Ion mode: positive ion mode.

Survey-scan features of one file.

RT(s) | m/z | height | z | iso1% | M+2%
624 | 100.013 | 1.2e1 | - | - | -
625 | 112.961 | 1.2e1 | - | - | -
625 | 111.520 | 2.1e1 | - | - | -
626 | 117.962 | 1.0e1 | - | - | -
626 | 144.987 | 1.0e1 | - | - | -
627 | 186.962 | 3.5e1 | - | - | -
627 | 125.966 | 7.1e0 | - | - | -
628 | 112.963 | 1.6e1 | - | - | -
628 | 181.128 | 2.4e1 | - | - | -
628 | 182.988 | 2.2e1 | - | - | -
628 | 213.159 | 1.6e1 | - | - | -
629 | 158.002 | 1.8e1 | - | - | -
629 | 140.996 | 1.8e1 | - | - | -
629 | 412.216 | 1.6e1 | - | - | -
629 | 618.238 | 1.2e1 | - | - | -
629 | 185.991 | 1.1e1 | - | - | -
629 | 101.967 | 7.1e0 | - | - | -
629 | 521.730 | 6.4e0 | - | - | -
629 | 452.245 | 3.0e1 | - | - | -
629 | 617.253 | 1.7e1 | - | - | -
630 | 492.283 | 3.8e1 | - | - | -
630 | 335.265 | 1.3e1 | - | - | -
630 | 287.630 | 1.1e1 | - | - | -
631 | 186.967 | 3.6e1 | - | - | -
631 | 201.012 | 2.4e1 | - | - | -
631 | 114.975 | 1.5e1 | - | - | -
631 | 101.508 | 1.0e1 | - | - | -
631 | 114.076 | 7.1e0 | - | - | -
631 | 142.964 | 1.3e1 | - | - | -
632 | 159.975 | 1.1e1 | - | - | -
632 | 185.990 | 1.7e1 | - | - | -
633 | 143.962 | 2.8e1 | - | - | -
633 | 111.989 | 1.8e1 | - | - | -
634 | 111.523 | 2.1e1 | - | - | -
634 | 184.991 | 2.0e1 | - | - | -
634 | 153.990 | 7.6e0 | - | - | -
635 | 102.097 | 1.0e1 | - | - | -
635 | 368.152 | 3.4e1 | 2 | 38 | -
635 | 659.359 | 2.8e1 | - | - | -
635 | 677.380 | 2.3e1 | - | - | -
